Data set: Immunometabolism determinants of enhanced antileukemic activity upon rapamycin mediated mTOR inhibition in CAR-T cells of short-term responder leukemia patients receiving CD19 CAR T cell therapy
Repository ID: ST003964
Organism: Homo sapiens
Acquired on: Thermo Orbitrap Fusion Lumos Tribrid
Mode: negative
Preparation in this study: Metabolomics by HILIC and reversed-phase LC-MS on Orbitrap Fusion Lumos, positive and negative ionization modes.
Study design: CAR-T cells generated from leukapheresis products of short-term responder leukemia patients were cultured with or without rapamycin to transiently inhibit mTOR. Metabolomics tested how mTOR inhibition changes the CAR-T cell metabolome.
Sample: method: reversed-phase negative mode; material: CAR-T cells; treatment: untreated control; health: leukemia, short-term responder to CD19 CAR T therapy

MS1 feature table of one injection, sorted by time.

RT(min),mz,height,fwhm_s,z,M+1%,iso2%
0.25,644.715,1.2e5,22,1,26,-
0.25,172.868,9.7e4,17,-,-,-
0.25,128.878,6.9e4,14,-,-,-
0.26,132.868,6.5e5,14,-,-,-
0.26,134.865,5.8e5,14,-,-,-
0.26,297.827,2.3e5,29,-,-,-
0.26,136.863,2.0e5,14,-,-,-
0.26,263.866,1.5e5,29,-,-,-
0.26,294.831,1.2e5,32,-,-,-
0.26,126.881,9.4e4,16,-,-,-
0.27,192.929,4.9e5,55,-,-,-
0.27,375.843,4.1e5,30,-,-,-
0.27,358.841,8.6e4,30,-,-,-
0.27,346.866,6.9e4,47,-,-,-
0.28,385.833,1.8e5,27,-,-,-
0.29,190.889,1.1e5,50,-,-,-
0.30,488.755,7.5e4,25,-,-,-
0.31,299.826,7.1e4,43,-,-,-
0.32,566.771,1.4e5,36,1,23,-
0.32,457.784,1.2e5,35,-,-,-
0.32,646.715,7.4e4,23,-,-,-
0.33,496.789,2.0e5,28,-,-,-
0.33,523.774,1.3e5,29,-,-,-
0.36,227.894,6.8e5,41,-,-,-
0.36,197.902,4.8e5,39,-,-,-
0.36,180.973,3.2e5,43,-,-,-
0.36,206.973,2.2e5,39,-,-,-
0.36,178.978,1.9e5,39,-,-,-
0.36,199.899,1.8e5,39,-,-,-
0.36,229.874,1.5e5,43,-,-,-
0.36,511.792,1.4e5,19,1,31,-
0.36,162.894,1.3e5,52,-,-,-
0.36,223.902,1.3e5,39,-,-,-
0.36,434.143,1.3e5,26,-,-,-
0.36,160.893,9.4e4,49,-,-,-
0.36,159.894,8.7e4,51,-,-,-
0.36,492.771,8.6e4,28,-,-,-
0.36,465.787,8.6e4,24,-,-,-
0.36,235.940,7.6e4,12,-,-,-
0.36,379.786,7.3e4,22,-,-,-
0.36,184.890,6.9e4,48,-,-,-
0.37,348.860,1.7e5,40,-,-,-
0.37,156.895,7.6e4,50,-,-,-
0.39,208.934,9.9e4,12,-,-,-
0.40,306.859,1.8e5,44,-,-,-
0.40,257.857,1.1e5,42,-,-,-
0.40,395.781,8.7e4,41,-,-,-
0.40,188.888,7.3e4,49,-,-,-
0.40,443.831,7.1e4,37,-,-,-
0.41,469.781,5.3e5,42,-,-,-
0.41,497.788,9.4e4,37,-,-,-
0.41,187.889,7.6e4,49,-,-,-
0.43,316.779,7.8e4,35,-,-,-
0.45,407.781,3.1e5,32,-,-,-
0.45,615.712,1.7e5,30,-,-,-
0.45,308.857,1.1e5,25,-,-,-
0.46,424.114,1.0e5,29,-,-,-
0.46,475.769,9.2e4,32,-,-,-
0.47,274.859,1.5e5,41,1,15,16
0.47,208.934,9.4e4,5,-,-,-
0.48,441.787,1.1e5,39,-,-,-
0.50,500.784,3.6e5,41,-,-,-
0.50,118.927,2.6e5,21,-,-,-
0.50,502.780,1.2e5,39,-,-,-
0.50,217.861,8.6e4,48,-,-,-
0.51,174.864,9.6e4,46,-,-,-
0.52,135.902,4.3e5,40,-,-,-
0.55,660.709,1.6e5,35,-,-,-
0.55,247.962,8.2e4,43,-,-,-
0.56,285.908,4.9e5,44,1,8,-
0.56,114.934,4.8e5,46,-,-,-
0.56,137.899,1.3e5,40,-,-,-
0.57,467.786,1.2e5,38,-,-,-
0.60,236.929,5.9e5,44,-,-,-
0.60,257.914,2.7e5,44,-,-,-
0.60,353.856,2.3e5,39,1,27,-
0.60,163.941,1.5e5,44,-,-,-
0.61,101.941,3.9e5,38,-,-,-
0.61,205.936,2.5e5,43,-,-,-
0.61,170.942,1.5e5,53,-,-,-
0.61,143.936,1.5e5,44,-,-,-
0.61,241.892,1.3e5,44,-,-,-
0.61,252.916,8.6e4,36,-,-,-
0.62,311.834,1.7e5,36,-,-,-
0.62,218.854,9.5e4,44,-,-,-
0.62,568.771,7.7e4,36,-,-,-
0.62,416.847,7.0e4,34,-,-,-
0.63,237.930,2.1e5,45,-,-,-
0.64,324.859,1.4e5,38,-,-,-
0.64,102.934,1.0e5,14,-,-,-
0.66,259.856,1.7e5,38,-,-,-
0.69,235.940,9.9e4,33,-,-,-
0.69,116.933,7.4e4,16,-,-,-
0.69,165.895,7.2e4,26,-,-,-
0.70,311.852,2.1e5,44,-,-,-
0.70,114.952,7.6e4,54,-,-,-
0.71,309.857,5.7e5,44,-,-,-
0.71,216.854,2.6e5,39,-,-,-
0.71,278.853,1.4e5,39,-,-,-
0.71,392.846,8.0e4,34,-,-,-
0.71,418.846,7.9e4,38,-,-,-
0.72,424.818,1.4e5,37,-,-,-
0.72,147.947,8.8e4,30,-,-,-
0.74,208.934,1.1e5,9,-,-,-
0.74,116.932,8.1e4,10,-,-,-
0.75,315.864,2.2e5,39,-,-,-
0.75,179.936,1.8e5,47,-,-,-
0.75,174.926,1.1e5,32,-,-,-
0.75,130.937,1.1e5,31,-,-,-
0.76,356.831,3.4e5,37,1,8,-
0.76,335.891,7.4e4,44,-,-,-
0.79,215.868,6.2e5,37,-,-,-
0.79,173.871,9.7e4,37,-,-,-
0.79,172.937,9.7e4,51,-,-,-
0.79,251.822,9.6e4,33,-,-,-
0.79,118.933,9.2e4,43,-,-,-
0.79,199.936,7.9e4,54,-,-,-
0.79,183.913,7.9e4,44,-,-,-
0.80,217.866,3.7e5,37,-,-,-
0.80,163.897,2.0e5,26,-,-,-
0.80,377.844,1.3e5,39,-,-,-
0.80,127.870,9.6e4,37,-,-,-
0.80,157.863,8.1e4,36,-,-,-
0.80,463.768,7.7e4,33,-,-,-
0.83,446.766,1.6e5,31,-,-,-
0.83,537.768,1.2e5,36,-,-,-
0.84,378.778,4.3e5,34,1,15,-
0.84,350.858,3.3e5,40,-,-,-
0.84,205.840,2.2e5,25,-,-,-
0.84,207.837,2.0e5,22,-,-,-
0.84,119.908,1.8e5,26,-,-,-
0.84,125.873,1.5e5,37,-,-,-
0.84,196.941,1.3e5,54,-,-,-
0.84,224.861,1.0e5,40,-,-,-
0.84,208.934,9.9e4,8,-,-,-
0.84,376.783,8.6e4,33,-,-,-
0.84,287.776,8.4e4,32,-,-,-
0.84,209.834,6.9e4,21,-,-,-
0.85,102.934,9.7e4,8,-,-,-
0.85,200.933,9.2e4,54,-,-,-
0.86,145.924,1.2e5,34,-,-,-
0.86,101.934,9.3e4,27,-,-,-
0.86,136.892,7.5e4,26,-,-,-
0.87,197.940,1.3e5,54,-,-,-
0.88,275.880,1.0e5,44,-,-,-
0.88,134.895,2.4e5,27,-,-,-
0.91,466.834,5.1e5,6,1,22,14
0.91,421.838,1.4e5,6,1,21,-
0.91,353.883,1.3e5,5,-,-,-
0.91,347.836,1.2e5,6,1,30,21
0.91,208.935,7.7e4,5,-,-,-
0.92,304.909,3.4e5,6,1,22,85
0.92,423.837,1.5e5,5,1,24,44
0.92,246.960,1.1e5,4,-,-,-
0.92,312.917,1.0e5,5,-,-,-
0.92,265.877,9.4e4,5,-,-,-
0.92,464.839,8.0e4,4,-,-,-
0.92,429.844,6.9e4,4,-,-,-
0.93,230.909,4.8e5,6,1,22,11
0.93,389.886,3.4e5,4,1,31,25
0.93,288.937,2.8e5,4,1,14,-
0.93,148.950,2.1e5,6,1,12,46
0.93,375.831,1.4e5,6,1,27,-
0.93,308.905,1.3e5,6,1,19,-
0.93,273.911,1.1e5,5,-,-,-
0.93,184.903,9.5e4,6,1,23,-
0.93,246.886,7.9e4,17,-,-,-
0.93,349.907,7.8e4,6,-,-,-
0.93,262.930,7.4e4,4,-,-,-
0.93,405.864,7.2e4,4,-,-,-
0.93,321.912,7.1e4,5,-,-,-
0.94,100.934,7.3e5,30,-,-,-
0.94,457.874,2.0e5,4,1,28,25
0.94,534.821,1.6e5,6,1,40,-
0.94,410.812,8.6e4,33,-,-,-
0.94,491.824,7.6e4,6,-,-,-
0.95,420.841,6.5e5,40,-,-,-
0.95,343.894,6.3e5,4,1,17,14
0.95,132.923,5.2e5,29,-,-,-
0.95,303.913,4.5e5,5,-,-,-
0.95,408.934,4.4e5,2,-,-,-
0.95,329.839,3.3e5,31,1,16,-
0.95,340.946,1.9e5,3,1,25,-
0.95,485.881,1.8e5,2,-,-,-
0.95,298.896,1.6e5,3,-,-,-
0.95,602.809,1.5e5,2,1,35,-
0.95,525.861,1.1e5,2,-,-,-
0.95,256.846,1.1e5,2,-,-,-
0.95,252.891,1.1e5,3,-,-,-
0.95,299.919,9.7e4,2,-,-,-
0.95,410.932,9.6e4,2,-,-,-
0.95,216.937,8.6e4,2,-,-,-
0.95,489.826,8.2e4,7,-,-,-
0.95,102.989,8.1e4,6,-,-,-
0.95,146.961,7.6e4,6,-,-,-
0.96,411.881,4.9e5,3,-,-,-
0.96,184.916,4.8e5,4,-,-,-
0.96,488.829,4.7e5,3,-,-,-
0.96,624.804,3.9e5,3,-,-,-
0.96,556.816,3.7e5,2,-,-,-
